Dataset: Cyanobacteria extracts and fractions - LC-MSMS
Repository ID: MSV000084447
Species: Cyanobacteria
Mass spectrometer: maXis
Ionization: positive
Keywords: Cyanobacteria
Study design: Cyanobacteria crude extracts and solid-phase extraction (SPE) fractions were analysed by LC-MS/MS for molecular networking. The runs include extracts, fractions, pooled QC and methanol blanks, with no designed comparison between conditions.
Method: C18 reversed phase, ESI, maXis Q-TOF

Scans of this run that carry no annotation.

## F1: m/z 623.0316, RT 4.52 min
m/z 289.9286:5%,331.9435:8%,351.9510:5%,393.9626:14%,413.9701:10%,415.9669:10%,455.9827:14%,457.9787:4%,475.9898:16%,477.9846:26%,540.0042:76%,541.0059:9%,558.0164:27%,623.0312:100%.

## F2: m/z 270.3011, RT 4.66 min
m/z 102.0977:3%,152.9202:2%,184.1835:3%,186.2009:34%,187.2040:5%,188.9456:2%,270.3015:100%.

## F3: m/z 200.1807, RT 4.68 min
m/z 74.0214:8%,88.0444:6%,89.0415:4%,91.0227:3%,102.0597:17%,116.0761:6%,127.9388:3%,158.9853:5%,200.1810:100%.

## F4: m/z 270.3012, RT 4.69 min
m/z 74.8944:2%,102.0973:3%,152.9191:5%,158.0854:1%,160.9811:2%,170.9321:3%,184.1860:4%,186.1999:33%,187.2000:3%,188.9452:2%,270.3011:100%.

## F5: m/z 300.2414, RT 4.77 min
m/z 84.9249:24%,93.0382:19%,95.0535:23%,121.0722:24%,131.0588:29%,135.0897:38%,145.0748:21%,162.9489:50%,171.0914:21%,180.9622:34%,219.1909:24%,220.9865:21%,236.2204:23%,254.2322:100%.

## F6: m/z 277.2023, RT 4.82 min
m/z 79.0193:30%,81.0343:30%,91.0215:57%,93.0364:56%,95.0522:24%,105.0390:68%,107.0546:27%,119.0561:43%,121.0744:19%,129.0416:19%,131.0593:20%,133.0743:18%,147.0909:47%,148.9981:100%.

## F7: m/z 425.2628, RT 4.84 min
m/z 95.0168:14%,105.0394:15%,109.0706:100%,119.0546:22%,133.0733:11%,135.0536:34%,143.0607:16%,145.0758:24%,147.0553:12%,159.0570:39%,185.0718:12%,188.9004:10%,209.1121:10%,211.0917:11%.

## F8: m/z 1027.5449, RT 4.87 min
m/z 651.3294:19%,652.3328:5%,683.3572:100%,684.3585:25%,685.3632:7%,965.5082:17%,966.5054:7%,997.5309:23%,998.5358:11%.

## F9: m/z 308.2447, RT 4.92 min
m/z 74.8947:18%,136.9467:32%,152.9202:100%,153.9238:6%,154.9166:28%,154.9604:16%,170.9336:63%,172.9286:8%,172.9721:7%,188.9449:50%,190.9417:9%,230.9429:11%,248.9532:11%,308.2437:12%.

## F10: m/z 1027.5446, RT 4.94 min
m/z 337.1490:11%,651.3308:100%,652.3337:35%,653.3333:7%,683.3542:9%,965.5051:11%,966.5116:6%,997.5313:41%,998.5361:19%,999.5410:5%.

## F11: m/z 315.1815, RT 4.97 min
m/z 84.9258:52%,91.0207:10%,116.0321:9%,117.0413:12%,131.0579:10%,133.0761:15%,143.0576:9%,154.9173:11%,157.0776:9%,162.9494:100%,180.9615:76%,197.1099:13%,198.9745:28%,315.1830:13%.

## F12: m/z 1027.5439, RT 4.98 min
m/z 337.1503:16%,651.3314:100%,652.3350:29%,653.3335:6%,683.3562:28%,684.3626:7%,965.5114:21%,966.5171:11%,997.5332:45%,998.5343:24%,999.5331:6%.
